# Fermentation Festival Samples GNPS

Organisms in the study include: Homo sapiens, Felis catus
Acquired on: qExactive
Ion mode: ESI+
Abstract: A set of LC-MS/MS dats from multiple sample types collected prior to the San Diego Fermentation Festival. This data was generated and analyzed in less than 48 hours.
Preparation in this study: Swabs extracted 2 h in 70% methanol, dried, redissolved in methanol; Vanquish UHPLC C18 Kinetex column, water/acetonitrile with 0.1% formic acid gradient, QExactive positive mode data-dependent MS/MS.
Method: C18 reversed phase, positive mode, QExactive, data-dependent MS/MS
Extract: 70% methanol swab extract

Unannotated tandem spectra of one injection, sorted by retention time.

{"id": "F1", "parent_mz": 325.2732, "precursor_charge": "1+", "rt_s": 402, "ions": [[325.2692, 35], [279.2314, 84], [261.2211, 100], [149.1324, 32], [139.1116, 50], [135.1166, 40], [123.1170, 69], [121.1013, 93], [109.1014, 94], [107.0859, 41]]}

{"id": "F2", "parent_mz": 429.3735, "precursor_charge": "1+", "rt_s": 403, "ions": [[411.3630, 76], [393.3514, 100], [161.1324, 27], [159.1168, 52], [157.1005, 26], [147.1167, 31], [145.1015, 30], [133.1014, 26], [109.1013, 33], [107.0856, 26]]}

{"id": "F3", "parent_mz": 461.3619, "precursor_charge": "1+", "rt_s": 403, "ions": [[443.3499, 100], [425.3412, 70], [397.3460, 52], [149.1326, 26], [135.1172, 44], [133.1013, 55], [123.1169, 31], [121.1013, 51], [109.1014, 74], [107.0858, 26]]}

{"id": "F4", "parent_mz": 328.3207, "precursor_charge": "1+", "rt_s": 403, "ions": [[328.3197, 15], [311.2939, 100], [310.3099, 36], [301.3142, 3], [140.8263, 3], [137.1322, 4], [123.1169, 12], [111.1166, 4], [109.1015, 14], [103.0315, 3]]}

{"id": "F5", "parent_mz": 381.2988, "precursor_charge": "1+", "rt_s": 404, "ions": [[363.2885, 35], [335.2576, 29], [317.2470, 100], [289.2524, 34], [209.1892, 17], [177.1274, 13], [165.1273, 62], [163.1114, 12], [161.1322, 13], [147.1168, 13]]}

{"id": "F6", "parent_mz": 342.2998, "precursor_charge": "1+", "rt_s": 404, "ions": [[279.2311, 100], [261.2207, 84], [243.2100, 16], [173.1323, 14], [139.1115, 19], [135.1167, 17], [123.1165, 34], [121.1013, 38], [109.1014, 42], [107.0857, 17]]}

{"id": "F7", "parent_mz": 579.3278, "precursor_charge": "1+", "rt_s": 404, "ions": [[319.0574, 7], [291.0623, 5], [262.9947, 100], [244.9841, 19], [237.0516, 6], [234.9999, 33], [219.0050, 12], [180.9894, 63], [162.9788, 7], [152.9946, 6]]}

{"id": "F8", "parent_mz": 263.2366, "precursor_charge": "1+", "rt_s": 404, "ions": [[263.2365, 100], [245.2261, 85], [161.1325, 30], [149.1325, 21], [147.1165, 25], [135.1167, 26], [133.1011, 25], [123.1170, 32], [121.1011, 25], [109.1013, 53]]}

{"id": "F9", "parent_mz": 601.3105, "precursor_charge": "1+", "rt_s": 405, "ions": [[601.3106, 60], [545.2478, 19], [527.2372, 31], [501.2573, 9], [499.2421, 61], [471.1749, 20], [443.1794, 15], [315.0961, 100], [259.0337, 42], [179.0676, 20]]}

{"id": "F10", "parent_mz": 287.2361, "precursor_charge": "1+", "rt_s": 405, "ions": [[287.2363, 100], [269.2257, 7], [259.2416, 10], [191.1426, 5], [177.1271, 29], [163.1482, 4], [149.1324, 7], [133.1010, 4], [121.1011, 4], [109.1015, 4]]}

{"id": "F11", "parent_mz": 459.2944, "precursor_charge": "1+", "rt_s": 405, "ions": [[251.1636, 1], [217.0339, 18], [207.1740, 2], [199.0234, 100], [181.0128, 1], [171.0285, 11], [153.0180, 8], [127.0389, 26], [125.0231, 2], [109.0286, 2]]}

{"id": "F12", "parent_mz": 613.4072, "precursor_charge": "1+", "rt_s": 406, "ions": [[613.4105, 100], [598.3245, 1], [319.2232, 2], [317.2078, 2], [310.2840, 1], [279.2304, 5], [259.1664, 1], [236.8076, 1], [203.0519, 12], [149.0596, 1]]}

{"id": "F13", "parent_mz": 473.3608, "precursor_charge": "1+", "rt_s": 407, "ions": [[473.3618, 72], [321.2389, 41], [307.2625, 18], [149.0595, 100], [123.1173, 3], [121.1005, 3], [119.0857, 3], [109.1016, 11], [107.0859, 5], [105.0338, 15]]}

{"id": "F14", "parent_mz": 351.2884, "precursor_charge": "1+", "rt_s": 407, "ions": [[279.2314, 66], [261.2204, 53], [243.2106, 20], [149.1327, 29], [137.1321, 31], [135.1167, 32], [123.1169, 86], [121.1013, 33], [109.1014, 100], [107.0858, 24]]}

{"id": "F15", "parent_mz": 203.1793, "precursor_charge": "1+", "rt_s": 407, "ions": [[203.1792, 100], [175.1480, 7], [161.1322, 6], [147.1165, 36], [133.1013, 19], [121.1010, 13], [119.0856, 27], [109.1013, 19], [107.0856, 17], [105.0702, 19]]}

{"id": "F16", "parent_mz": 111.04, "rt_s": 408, "ions": [[102.9565, 100]]}

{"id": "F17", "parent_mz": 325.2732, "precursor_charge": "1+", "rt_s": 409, "ions": [[279.2312, 81], [251.2365, 42], [183.1378, 34], [169.1221, 47], [139.1116, 100], [135.1168, 41], [123.1169, 43], [121.1013, 64], [109.1014, 69], [107.0858, 41]]}

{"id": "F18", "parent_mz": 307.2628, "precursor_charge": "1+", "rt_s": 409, "ions": [[307.2629, 24], [159.1166, 6], [149.1324, 6], [137.1324, 23], [135.1167, 9], [133.1012, 7], [123.1169, 60], [121.1013, 12], [109.1014, 100], [107.0857, 8]]}

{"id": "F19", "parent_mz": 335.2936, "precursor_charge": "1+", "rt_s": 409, "ions": [[279.2312, 30], [261.2211, 17], [243.2104, 17], [173.1322, 12], [161.1322, 11], [137.1324, 19], [135.1169, 15], [123.1168, 58], [121.1013, 14], [109.1014, 100]]}

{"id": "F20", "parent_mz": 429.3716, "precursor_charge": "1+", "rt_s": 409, "ions": [[429.3740, 40], [411.3618, 100], [393.3510, 92], [271.2053, 20], [253.1947, 19], [175.1112, 28], [159.1166, 27], [135.1166, 20], [109.1014, 24], [107.0858, 21]]}

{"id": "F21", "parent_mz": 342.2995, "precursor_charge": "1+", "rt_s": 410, "ions": [[279.2312, 100], [261.2205, 50], [243.2103, 25], [153.1272, 22], [139.1117, 33], [135.1166, 44], [123.1169, 31], [121.1013, 40], [109.1015, 50], [107.0858, 25]]}

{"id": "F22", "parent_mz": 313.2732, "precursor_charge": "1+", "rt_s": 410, "ions": [[253.2516, 23], [245.2256, 30], [161.1319, 21], [147.1167, 20], [141.1273, 100], [133.1011, 25], [123.1169, 57], [111.1170, 26], [109.1015, 42], [107.0857, 22]]}

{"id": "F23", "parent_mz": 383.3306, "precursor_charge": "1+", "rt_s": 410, "ions": [[383.3291, 11], [175.1480, 10], [161.1323, 22], [147.1164, 13], [135.1169, 14], [133.1012, 10], [127.1118, 15], [121.1013, 14], [109.1014, 17], [105.0701, 100]]}

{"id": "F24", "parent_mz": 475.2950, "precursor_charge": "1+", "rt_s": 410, "ions": [[363.1714, 87], [307.1087, 100], [251.0462, 44]]}

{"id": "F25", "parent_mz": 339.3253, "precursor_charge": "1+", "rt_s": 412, "ions": [[163.1480, 68], [153.1271, 31], [149.1327, 65], [139.1115, 47], [135.1168, 100], [125.0960, 36], [121.1012, 77], [111.0805, 36], [109.1013, 65], [107.0859, 45]]}

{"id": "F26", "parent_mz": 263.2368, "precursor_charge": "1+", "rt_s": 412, "ions": [[263.2370, 100], [245.2260, 91], [161.1325, 33], [147.1165, 22], [135.1167, 24], [133.1011, 32], [123.1172, 32], [121.1011, 31], [119.0854, 23], [109.1015, 58]]}

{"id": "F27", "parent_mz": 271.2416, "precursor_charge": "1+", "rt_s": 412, "ions": [[271.2412, 100], [215.1796, 18], [175.1479, 23], [163.1480, 13], [161.1321, 20], [149.1325, 14], [147.1166, 19], [119.0856, 16], [109.1014, 18], [107.0856, 14]]}

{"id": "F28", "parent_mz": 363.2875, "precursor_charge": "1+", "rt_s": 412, "ions": [[363.2867, 100], [269.1123, 3], [251.0460, 17], [225.8412, 3], [163.1118, 25], [152.9436, 3], [149.0232, 37], [145.1019, 4]]}

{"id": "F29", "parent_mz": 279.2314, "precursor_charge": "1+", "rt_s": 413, "ions": [[279.2313, 29], [233.1897, 36], [215.1791, 58], [149.1324, 38], [149.0232, 57], [135.1167, 51], [123.1168, 69], [121.1012, 38], [109.1014, 100], [107.0857, 32]]}

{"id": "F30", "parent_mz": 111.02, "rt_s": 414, "ions": [[102.9566, 100]]}

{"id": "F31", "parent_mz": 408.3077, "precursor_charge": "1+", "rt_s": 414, "ions": [[266.1723, 34], [250.1773, 100], [248.1616, 11], [206.1513, 19], [192.1361, 14], [178.1199, 28], [164.1044, 22], [150.0887, 24], [136.0733, 15], [108.0423, 14]]}

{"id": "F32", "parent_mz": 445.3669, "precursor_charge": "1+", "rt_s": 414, "ions": [[445.3698, 100], [427.3568, 65], [409.3460, 44], [385.3459, 32], [381.3514, 25], [173.0958, 26], [145.1011, 29], [135.1167, 37], [133.1013, 29], [109.1014, 35]]}

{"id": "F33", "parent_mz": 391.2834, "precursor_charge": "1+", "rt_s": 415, "ions": [[365.1978, 3], [347.1872, 52], [329.1766, 100], [327.1609, 26], [325.1458, 3], [311.1655, 17], [309.1504, 31], [307.1346, 10], [150.0264, 2], [149.0233, 2]]}

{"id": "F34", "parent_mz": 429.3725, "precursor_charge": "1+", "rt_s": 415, "ions": [[411.3633, 75], [393.3514, 100], [383.3676, 35], [253.1947, 39], [159.1167, 38], [157.1010, 48], [147.1166, 42], [145.1010, 32], [135.1168, 34], [109.1013, 45]]}

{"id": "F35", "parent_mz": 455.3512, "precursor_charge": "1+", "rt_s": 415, "ions": [[437.3408, 100], [419.3307, 18], [395.3318, 18], [255.2105, 15], [231.2105, 14], [191.1425, 14], [183.1016, 26], [149.1322, 21], [121.1013, 21], [109.1014, 21]]}

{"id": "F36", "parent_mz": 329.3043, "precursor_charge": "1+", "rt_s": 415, "ions": [[265.2521, 56], [247.2416, 100], [163.1479, 36], [149.1323, 67], [135.1167, 99], [125.0961, 25], [121.1012, 86], [111.1170, 45], [109.1014, 46], [107.0858, 40]]}

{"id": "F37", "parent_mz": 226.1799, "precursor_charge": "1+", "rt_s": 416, "ions": [[226.1785, 27], [209.1530, 25], [191.1425, 31], [180.1739, 29], [173.1323, 100], [163.1478, 40], [149.1324, 34], [131.0855, 50], [121.1015, 29], [107.0859, 53]]}

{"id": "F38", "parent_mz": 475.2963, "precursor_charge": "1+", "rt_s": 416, "ions": [[434.3122, 1], [363.1713, 90], [321.2392, 8], [307.1087, 100], [251.0462, 46], [195.0990, 3], [121.1007, 2], [109.1012, 2]]}

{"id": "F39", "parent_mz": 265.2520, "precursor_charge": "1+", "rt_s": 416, "ions": [[265.2521, 100], [247.2415, 65], [163.1480, 21], [149.1323, 45], [135.1167, 69], [123.1167, 20], [121.1012, 63], [111.1170, 25], [109.1013, 45], [107.0857, 30]]}

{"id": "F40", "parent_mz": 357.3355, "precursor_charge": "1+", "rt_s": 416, "ions": [[220.1819, 30], [163.1479, 29], [149.1322, 45], [139.1114, 26], [135.1167, 54], [135.0803, 100], [121.1012, 40], [121.0648, 42], [109.1014, 36], [107.0858, 27]]}

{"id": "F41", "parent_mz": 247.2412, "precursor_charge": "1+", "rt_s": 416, "ions": [[247.2415, 100], [191.1793, 13], [177.1635, 14], [163.1478, 24], [149.1323, 46], [135.1167, 74], [124.0870, 39], [121.1012, 73], [109.1013, 23], [107.0857, 32]]}

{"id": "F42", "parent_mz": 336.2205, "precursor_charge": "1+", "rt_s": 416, "ions": [[331.2148, 55], [313.2043, 100], [295.1938, 20]]}

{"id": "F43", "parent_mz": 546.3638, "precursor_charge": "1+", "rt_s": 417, "ions": [[297.1326, 7], [279.1222, 12], [269.0647, 27], [251.0544, 100], [241.0709, 7], [223.0596, 34], [207.0650, 18], [205.0491, 9], [179.0699, 9], [177.0545, 12]]}

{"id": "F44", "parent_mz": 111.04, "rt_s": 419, "ions": [[106.0150, 50], [102.9563, 100]]}

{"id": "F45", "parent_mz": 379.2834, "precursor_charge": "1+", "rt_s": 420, "ions": [[356.1953, 4], [338.1848, 8], [336.1693, 4], [197.1168, 5], [179.1064, 100], [161.0959, 31], [135.1167, 13], [133.1011, 26], [121.0648, 7], [107.0858, 18]]}

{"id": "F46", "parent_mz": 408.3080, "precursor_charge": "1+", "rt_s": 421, "ions": [[339.2200, 41], [321.2094, 12], [250.1771, 100], [206.1512, 23], [192.1353, 23], [178.1202, 38], [164.1044, 26], [150.0885, 19], [136.0731, 22], [122.0575, 12]]}

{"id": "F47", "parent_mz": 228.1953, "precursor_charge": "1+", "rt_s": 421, "ions": [[193.1587, 30], [175.1478, 96], [151.1481, 27], [149.1321, 11], [147.1163, 12], [133.1009, 28], [119.0856, 29], [111.1172, 9], [111.0805, 22], [109.1014, 100]]}

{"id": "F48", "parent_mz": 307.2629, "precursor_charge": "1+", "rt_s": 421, "ions": [[261.2208, 14], [243.2101, 17], [149.1325, 14], [137.1322, 14], [135.1167, 15], [133.1010, 17], [123.1169, 51], [121.1013, 24], [109.1015, 100], [107.0859, 21]]}

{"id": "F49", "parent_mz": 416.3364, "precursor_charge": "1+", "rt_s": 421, "ions": [[239.2363, 14], [143.0701, 69], [137.1322, 5], [125.1325, 2], [125.0597, 100], [123.1167, 8], [115.0755, 9], [113.0597, 5], [111.1170, 3], [109.1013, 16]]}

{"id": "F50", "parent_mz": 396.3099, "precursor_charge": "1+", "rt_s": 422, "ions": [[201.1842, 2], [197.1169, 5], [179.1064, 100], [161.0959, 17], [151.1116, 2], [135.1168, 9], [133.1011, 11], [132.1019, 6], [121.0649, 3], [107.0858, 9]]}

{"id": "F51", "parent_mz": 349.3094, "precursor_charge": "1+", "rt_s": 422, "ions": [[279.2314, 20], [261.2208, 26], [243.2102, 25], [173.1323, 14], [147.1165, 14], [137.1323, 21], [135.1166, 15], [123.1168, 61], [121.1012, 18], [109.1014, 100]]}

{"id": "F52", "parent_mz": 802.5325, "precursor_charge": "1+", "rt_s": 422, "ions": [[619.4683, 55], [597.4869, 22], [465.2356, 3], [463.2219, 4], [184.0730, 3], [146.9815, 100], [135.1169, 3], [121.1012, 4], [119.0857, 3], [109.1013, 3]]}

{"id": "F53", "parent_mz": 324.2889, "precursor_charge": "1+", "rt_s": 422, "ions": [[265.2522, 54], [247.2415, 100], [163.1479, 58], [153.1272, 41], [149.1323, 77], [139.1115, 46], [135.1167, 83], [121.1012, 62], [109.1013, 40], [107.0858, 42]]}

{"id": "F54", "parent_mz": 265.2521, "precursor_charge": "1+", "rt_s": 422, "ions": [[265.2520, 100], [247.2416, 69], [163.1479, 27], [149.1323, 39], [135.1167, 58], [123.1169, 23], [121.1013, 54], [111.1170, 29], [109.1014, 48], [107.0857, 24]]}

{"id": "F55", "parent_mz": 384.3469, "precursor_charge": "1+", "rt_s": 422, "ions": [[279.2314, 21], [261.2209, 23], [173.1324, 18], [161.1321, 16], [149.1324, 15], [137.1324, 24], [135.1167, 23], [123.1169, 63], [121.1013, 25], [109.1014, 100]]}

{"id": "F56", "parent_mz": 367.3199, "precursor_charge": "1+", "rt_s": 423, "ions": [[339.2199, 21], [261.2209, 14], [173.1324, 17], [147.1167, 16], [137.1324, 20], [135.1167, 17], [123.1169, 52], [121.1012, 23], [109.1014, 100], [107.0857, 16]]}

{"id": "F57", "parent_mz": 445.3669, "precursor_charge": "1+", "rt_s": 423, "ions": [[427.3578, 78], [409.3457, 100], [269.1895, 80], [173.0959, 48], [145.1011, 44], [135.1165, 47], [123.1168, 48], [123.0807, 44], [109.1013, 55], [107.0859, 59]]}

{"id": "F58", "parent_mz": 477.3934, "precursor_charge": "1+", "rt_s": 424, "ions": [[441.3723, 36], [310.2819, 37], [261.2209, 100], [163.1481, 30], [159.1169, 30], [149.1322, 33], [135.1169, 42], [121.1013, 53], [109.1014, 47], [107.0857, 36]]}

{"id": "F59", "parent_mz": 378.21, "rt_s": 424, "ions": [[355.1925, 100], [353.1768, 13], [351.1621, 2], [337.1818, 94], [335.1662, 86], [333.1504, 11], [331.1354, 2], [257.0826, 4], [255.0668, 2], [237.0554, 2]]}

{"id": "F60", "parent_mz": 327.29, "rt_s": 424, "ions": [[253.2521, 25], [245.2260, 35], [147.1167, 22], [141.1272, 100], [133.1012, 26], [123.1168, 50], [121.1013, 22], [111.1170, 30], [109.1014, 48], [107.0857, 31]]}

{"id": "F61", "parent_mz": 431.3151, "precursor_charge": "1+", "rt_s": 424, "ions": [[261.1844, 6], [191.1063, 2], [177.0907, 12], [163.0751, 38], [155.1429, 2], [145.0646, 3], [137.0595, 100], [135.1166, 4], [131.0491, 11], [107.0857, 5]]}

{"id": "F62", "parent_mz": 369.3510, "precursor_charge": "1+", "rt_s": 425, "ions": [[369.3509, 100], [215.1790, 28], [175.1480, 32], [161.1322, 79], [149.1323, 29], [147.1166, 93], [135.1167, 58], [133.1012, 23], [123.1170, 27], [109.1014, 59]]}

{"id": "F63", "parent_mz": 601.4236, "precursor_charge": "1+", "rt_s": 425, "ions": [[221.1532, 30], [165.0910, 15], [159.1165, 8], [157.1013, 11], [145.1014, 14], [133.1014, 11], [121.1013, 8], [119.0856, 10], [109.1014, 100], [107.0858, 13]]}

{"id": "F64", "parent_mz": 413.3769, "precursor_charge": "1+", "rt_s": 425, "ions": [[413.3780, 34], [395.3675, 100], [255.2101, 21], [213.1634, 23], [201.1634, 18], [173.1322, 26], [161.1322, 23], [159.1166, 45], [147.1166, 19], [109.1014, 19]]}

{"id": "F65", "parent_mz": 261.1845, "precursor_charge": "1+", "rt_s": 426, "ions": [[261.1845, 36], [229.1585, 5], [191.1063, 12], [177.0907, 67], [173.0959, 6], [163.0751, 100], [149.0232, 10], [145.0646, 18], [137.0596, 88], [131.0491, 22]]}

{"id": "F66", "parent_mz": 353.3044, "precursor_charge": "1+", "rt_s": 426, "ions": [[263.2364, 52], [245.2261, 83], [161.1323, 67], [147.1165, 57], [135.1167, 54], [133.1012, 70], [123.1169, 58], [121.1013, 65], [111.1171, 54], [109.1014, 100]]}

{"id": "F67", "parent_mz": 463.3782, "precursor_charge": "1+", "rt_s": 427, "ions": [[445.3681, 61], [427.3565, 100], [191.1066, 67], [159.1165, 58], [149.1323, 69], [147.1165, 66], [135.1167, 71], [121.1012, 73], [109.1015, 76], [107.0858, 63]]}

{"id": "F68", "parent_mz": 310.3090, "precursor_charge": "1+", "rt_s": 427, "ions": [[310.3096, 100], [275.2725, 53], [268.2991, 91], [149.1321, 52], [135.1168, 74], [123.1169, 32], [121.1014, 57], [114.0915, 34], [111.1170, 49], [109.1011, 54]]}

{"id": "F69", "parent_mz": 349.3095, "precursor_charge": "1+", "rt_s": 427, "ions": [[279.2316, 24], [261.2211, 22], [243.2099, 23], [173.1320, 20], [137.1324, 23], [137.0595, 24], [135.1162, 17], [123.1168, 67], [121.1013, 24], [109.1014, 100]]}

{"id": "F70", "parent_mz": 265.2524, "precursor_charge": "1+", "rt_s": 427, "ions": [[265.2518, 100], [247.2417, 53], [163.1478, 21], [149.1325, 35], [137.1322, 10], [135.1168, 69], [121.1012, 51], [111.1168, 20], [109.1014, 48], [107.0857, 29]]}

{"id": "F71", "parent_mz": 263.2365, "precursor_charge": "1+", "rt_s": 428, "ions": [[263.2367, 100], [245.2258, 97], [161.1323, 29], [147.1166, 38], [135.1167, 25], [133.1010, 36], [123.1170, 42], [121.1012, 28], [119.0857, 28], [109.1014, 74]]}

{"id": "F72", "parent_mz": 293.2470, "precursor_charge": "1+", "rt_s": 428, "ions": [[293.2469, 17], [261.2210, 18], [243.2101, 20], [173.1324, 16], [137.1323, 24], [135.1167, 20], [123.1169, 62], [121.1013, 22], [109.1014, 100], [107.0858, 17]]}

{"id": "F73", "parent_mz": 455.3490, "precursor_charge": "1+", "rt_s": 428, "ions": [[455.3511, 29], [437.3405, 40], [395.3305, 43], [377.3208, 34], [215.1428, 29], [191.1791, 44], [187.1479, 70], [137.1323, 100], [123.1170, 39], [109.1014, 46]]}

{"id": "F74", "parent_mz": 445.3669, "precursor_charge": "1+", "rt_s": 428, "ions": [[427.3564, 98], [343.3353, 67], [191.1062, 73], [149.1322, 79], [147.1166, 81], [145.1009, 71], [135.1168, 68], [121.1012, 87], [109.1014, 100], [107.0858, 89]]}

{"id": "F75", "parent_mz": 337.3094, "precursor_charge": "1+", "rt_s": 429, "ions": [[263.2360, 57], [245.2259, 100], [175.1476, 43], [161.1321, 44], [147.1166, 44], [133.1011, 50], [123.1169, 35], [121.1012, 37], [111.1170, 50], [109.1014, 64]]}

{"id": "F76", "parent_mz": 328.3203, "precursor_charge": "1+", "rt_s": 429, "ions": [[310.3102, 51], [149.1322, 70], [135.1166, 91], [121.1013, 54], [114.0914, 46], [111.1170, 100], [111.0805, 44], [109.1012, 55], [107.0859, 39], [100.0760, 41]]}

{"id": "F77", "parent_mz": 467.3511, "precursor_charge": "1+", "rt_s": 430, "ions": [[467.3505, 32], [407.3300, 22], [269.2258, 62], [201.1634, 75], [189.1635, 29], [187.1478, 100], [175.1479, 83], [173.1323, 24], [151.1115, 33], [109.1014, 40]]}

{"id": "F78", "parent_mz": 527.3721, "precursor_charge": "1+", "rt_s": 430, "ions": [[407.3308, 18], [269.2258, 61], [201.1635, 58], [199.1480, 18], [189.1635, 26], [187.1478, 100], [175.1479, 68], [151.1116, 67], [123.1169, 22], [109.1014, 37]]}

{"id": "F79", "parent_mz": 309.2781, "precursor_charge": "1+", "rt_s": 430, "ions": [[245.2267, 61], [175.1477, 54], [161.1327, 55], [147.1166, 63], [135.1166, 57], [133.1012, 82], [121.1013, 60], [119.0855, 63], [111.1172, 60], [109.1013, 100]]}

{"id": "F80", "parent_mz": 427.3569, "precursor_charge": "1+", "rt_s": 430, "ions": [[427.3581, 100], [409.3452, 61], [203.1792, 38], [189.1638, 40], [177.1635, 67], [149.1319, 39], [147.1167, 46], [135.1165, 45], [121.1016, 40], [109.1013, 76]]}

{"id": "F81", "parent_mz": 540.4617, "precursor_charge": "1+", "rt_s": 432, "ions": [[540.4667, 31], [522.4511, 49], [174.1122, 31], [156.1018, 69], [139.0754, 15], [138.0912, 100], [126.0912, 23], [121.0647, 4], [120.0809, 4], [110.0967, 12]]}

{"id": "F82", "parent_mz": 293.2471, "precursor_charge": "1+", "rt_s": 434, "ions": [[275.1998, 25], [173.1325, 21], [159.1166, 24], [137.1324, 27], [135.1165, 22], [133.1011, 28], [123.1170, 61], [121.1012, 33], [109.1014, 100], [107.0858, 24]]}

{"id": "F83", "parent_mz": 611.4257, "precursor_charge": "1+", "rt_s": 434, "ions": [[611.4294, 70], [593.4180, 26], [461.1394, 4], [396.3690, 8], [333.2031, 100], [195.0994, 14], [151.1112, 4], [125.0956, 5], [123.1169, 5], [109.0645, 4]]}

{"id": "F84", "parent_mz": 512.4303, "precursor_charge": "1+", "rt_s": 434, "ions": [[512.4304, 42], [494.4202, 68], [476.4077, 10], [174.1125, 30], [156.1019, 82], [139.0750, 16], [138.0912, 100], [126.0915, 23], [121.0647, 12], [120.0808, 10]]}

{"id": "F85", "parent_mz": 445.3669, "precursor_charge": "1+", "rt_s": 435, "ions": [[445.3694, 70], [427.3563, 92], [409.3466, 100], [391.3344, 41], [381.3514, 39], [269.1892, 62], [173.0956, 40], [145.1008, 40], [121.1013, 45], [107.0858, 39]]}

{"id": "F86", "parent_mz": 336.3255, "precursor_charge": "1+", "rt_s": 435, "ions": [[319.2981, 100], [301.2882, 42], [149.1322, 26], [135.1169, 44], [133.1013, 26], [123.1170, 51], [121.1012, 52], [111.1170, 29], [109.1015, 76], [107.0859, 26]]}

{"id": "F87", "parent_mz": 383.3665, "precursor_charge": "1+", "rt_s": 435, "ions": [[383.3672, 100], [215.1792, 24], [175.1480, 42], [161.1323, 79], [149.1324, 37], [147.1166, 98], [135.1167, 56], [123.1170, 25], [121.1012, 26], [109.1014, 54]]}

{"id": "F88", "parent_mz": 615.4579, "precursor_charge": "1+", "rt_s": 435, "ions": [[615.4600, 100], [597.4432, 14], [443.7984, 4], [427.3561, 6], [337.2346, 41], [319.2234, 6], [317.2058, 5], [317.1718, 20], [143.1847, 4], [129.0158, 5]]}

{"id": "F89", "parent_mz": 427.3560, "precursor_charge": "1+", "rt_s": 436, "ions": [[427.3574, 79], [409.3465, 30], [217.1948, 31], [205.1949, 86], [149.1323, 48], [135.1167, 42], [123.1168, 37], [121.1012, 71], [109.1014, 100], [107.0857, 43]]}

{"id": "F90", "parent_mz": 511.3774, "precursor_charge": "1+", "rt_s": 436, "ions": [[203.1791, 100], [201.1634, 61], [189.1635, 47], [187.1479, 64], [175.1479, 81], [161.1323, 32], [147.1166, 46], [133.1011, 41], [119.0856, 32], [109.1014, 36]]}

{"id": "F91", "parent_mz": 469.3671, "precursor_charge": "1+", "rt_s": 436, "ions": [[391.3351, 31], [203.1792, 100], [201.1635, 87], [189.1635, 85], [187.1479, 80], [175.1479, 85], [147.1166, 32], [133.1012, 46], [121.1013, 33], [119.0856, 35]]}

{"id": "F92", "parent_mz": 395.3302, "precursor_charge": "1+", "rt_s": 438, "ions": [[377.3199, 55], [253.1948, 69], [251.1790, 100], [213.1635, 50], [211.1478, 80], [199.1479, 61], [159.1167, 56], [145.1012, 54], [125.1325, 46], [109.1013, 50]]}

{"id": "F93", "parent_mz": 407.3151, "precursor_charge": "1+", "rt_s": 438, "ions": [[189.1271, 46], [165.1273, 43], [151.0751, 69], [149.0961, 89], [147.1166, 100], [137.0960, 50], [123.0805, 49], [121.1010, 47], [119.0858, 48], [107.0859, 76]]}

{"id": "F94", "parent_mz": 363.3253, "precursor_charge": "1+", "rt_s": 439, "ions": [[279.2313, 22], [261.2209, 24], [243.2103, 20], [173.1323, 14], [149.0232, 20], [137.1324, 23], [135.1167, 14], [123.1169, 63], [121.1012, 20], [109.1014, 100]]}

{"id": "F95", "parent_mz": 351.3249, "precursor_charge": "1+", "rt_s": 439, "ions": [[263.2365, 68], [245.2258, 100], [161.1322, 43], [149.1324, 38], [147.1165, 52], [135.1168, 34], [133.1011, 48], [121.1012, 41], [111.1170, 47], [109.1014, 54]]}

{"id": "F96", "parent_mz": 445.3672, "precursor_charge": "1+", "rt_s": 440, "ions": [[427.3556, 37], [409.3455, 37], [399.3615, 40], [381.3513, 100], [161.1323, 24], [159.1166, 32], [147.1166, 24], [145.1008, 28], [109.1015, 35], [107.0856, 23]]}

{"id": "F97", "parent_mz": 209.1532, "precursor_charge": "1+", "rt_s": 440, "ions": [[209.1534, 56], [191.1427, 7], [173.1325, 11], [153.0908, 100], [151.1115, 6], [149.1323, 2], [135.9701, 2], [133.1012, 10], [117.9595, 15], [115.0750, 2]]}

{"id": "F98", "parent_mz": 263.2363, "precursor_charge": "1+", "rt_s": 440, "ions": [[263.2365, 100], [245.2259, 88], [161.1322, 28], [147.1167, 30], [135.1168, 24], [133.1010, 30], [123.1169, 33], [121.1011, 34], [119.0857, 20], [109.1014, 57]]}

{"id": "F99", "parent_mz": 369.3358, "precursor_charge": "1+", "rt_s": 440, "ions": [[263.2362, 60], [245.2262, 100], [175.1478, 45], [161.1324, 53], [147.1167, 56], [135.1168, 47], [133.1013, 58], [121.1013, 56], [111.1174, 47], [109.1015, 83]]}

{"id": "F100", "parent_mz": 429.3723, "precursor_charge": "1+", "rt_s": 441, "ions": [[429.3766, 34], [411.3627, 87], [393.3507, 100], [253.1955, 36], [159.1164, 35], [157.1013, 37], [123.1167, 38], [109.1014, 40], [107.0858, 34], [105.0703, 32]]}

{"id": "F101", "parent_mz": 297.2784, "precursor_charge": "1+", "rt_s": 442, "ions": [[261.2565, 37], [177.1632, 35], [163.1480, 50], [149.1323, 85], [139.1116, 31], [135.1167, 100], [125.0959, 37], [121.1011, 71], [109.1014, 60], [107.0859, 41]]}

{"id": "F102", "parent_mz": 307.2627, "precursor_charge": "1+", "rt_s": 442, "ions": [[307.2624, 18], [261.2206, 27], [243.2101, 32], [173.1322, 19], [137.1323, 30], [135.1166, 24], [123.1168, 71], [121.1011, 27], [109.1013, 100], [107.0857, 18]]}

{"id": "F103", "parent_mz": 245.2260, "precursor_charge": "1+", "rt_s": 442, "ions": [[245.2260, 100], [189.1633, 16], [175.1480, 29], [163.1479, 22], [161.1323, 32], [147.1167, 29], [135.1163, 15], [133.1009, 27], [121.1013, 29], [119.0857, 17]]}

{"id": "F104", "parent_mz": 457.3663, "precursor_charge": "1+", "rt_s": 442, "ions": [[439.3563, 100], [421.3450, 11], [411.3621, 39], [393.3510, 13], [301.2151, 28], [243.2103, 37], [175.1478, 16], [137.1325, 34], [123.1169, 13], [109.1014, 14]]}

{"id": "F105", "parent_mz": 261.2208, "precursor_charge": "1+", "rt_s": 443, "ions": [[261.2209, 95], [243.2104, 100], [177.1634, 17], [173.1323, 20], [163.1478, 32], [149.1323, 20], [145.1011, 17], [135.1167, 20], [121.1013, 28], [107.0858, 17]]}

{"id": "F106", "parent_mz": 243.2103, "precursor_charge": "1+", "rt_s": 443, "ions": [[243.2103, 100], [187.1480, 17], [173.1325, 20], [161.1322, 18], [159.1169, 11], [147.1168, 13], [145.1011, 17], [133.1008, 8], [131.0853, 15], [121.1014, 9]]}

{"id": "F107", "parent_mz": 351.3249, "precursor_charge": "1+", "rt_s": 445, "ions": [[263.2359, 52], [245.2261, 100], [161.1324, 36], [149.1323, 39], [147.1163, 41], [133.1010, 44], [121.1016, 44], [119.0858, 30], [111.1170, 45], [109.1015, 66]]}

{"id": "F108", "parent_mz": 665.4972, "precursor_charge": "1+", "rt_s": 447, "ions": [[665.4974, 100], [528.3688, 1], [409.2560, 15], [353.2299, 11], [313.2739, 2], [111.9168, 1]]}

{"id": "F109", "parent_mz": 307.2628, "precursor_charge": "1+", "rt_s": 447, "ions": [[261.2206, 28], [243.2104, 37], [187.1477, 23], [173.1320, 22], [137.1321, 29], [135.1168, 27], [123.1169, 73], [121.1012, 33], [109.1014, 100], [107.0858, 22]]}

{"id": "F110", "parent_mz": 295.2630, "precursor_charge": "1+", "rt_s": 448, "ions": [[263.2365, 51], [245.2260, 100], [161.1323, 46], [149.1324, 38], [147.1167, 45], [133.1012, 41], [123.1168, 36], [121.1014, 38], [119.0856, 35], [109.1015, 56]]}

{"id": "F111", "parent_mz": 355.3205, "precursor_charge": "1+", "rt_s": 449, "ions": [[308.8995, 45], [265.2519, 53], [247.2415, 55], [163.1479, 40], [149.1325, 47], [135.1169, 100], [121.1015, 82], [111.1171, 44], [109.1015, 62], [107.0858, 53]]}

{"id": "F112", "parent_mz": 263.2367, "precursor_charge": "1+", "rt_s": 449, "ions": [[263.2365, 100], [245.2260, 99], [161.1322, 26], [149.1324, 25], [147.1166, 28], [135.1168, 22], [133.1011, 38], [123.1170, 27], [121.1013, 28], [109.1015, 48]]}

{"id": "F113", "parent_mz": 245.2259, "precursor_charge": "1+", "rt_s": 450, "ions": [[245.2262, 100], [175.1484, 27], [163.1479, 23], [161.1325, 35], [149.1322, 14], [147.1166, 27], [135.1169, 15], [133.1012, 33], [121.1014, 31], [119.0858, 30]]}

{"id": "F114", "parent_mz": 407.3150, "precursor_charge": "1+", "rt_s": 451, "ions": [[197.1170, 5], [179.1065, 100], [161.0960, 30], [151.1117, 3], [135.1168, 11], [133.1011, 24], [123.0441, 2], [121.0649, 6], [107.0858, 18], [105.0702, 4]]}

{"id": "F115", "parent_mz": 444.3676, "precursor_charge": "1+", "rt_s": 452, "ions": [[267.2678, 9], [249.2571, 2], [143.0702, 64], [137.1325, 4], [125.0598, 100], [123.1170, 8], [115.0755, 9], [113.0598, 4], [111.1171, 7], [109.1015, 14]]}

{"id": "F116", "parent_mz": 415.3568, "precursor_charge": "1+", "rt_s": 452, "ions": [[415.3563, 100], [397.3456, 27], [379.3349, 12], [175.1116, 10], [159.1168, 6], [157.1008, 4], [135.1168, 4], [123.1167, 4], [121.1011, 4], [109.1013, 5]]}

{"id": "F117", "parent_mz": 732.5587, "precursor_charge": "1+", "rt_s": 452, "ions": [[552.4976, 71], [534.4877, 28], [298.2733, 35], [280.2630, 83], [272.2580, 17], [263.2367, 18], [262.2524, 100], [245.2266, 14], [184.0732, 28], [133.1012, 10]]}

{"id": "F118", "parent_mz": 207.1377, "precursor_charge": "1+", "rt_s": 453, "ions": [[207.1381, 9], [189.1629, 7], [184.0014, 10], [165.9906, 10], [165.1134, 8], [133.9750, 21], [123.0805, 3], [119.0854, 3], [116.9720, 4], [115.9642, 100]]}
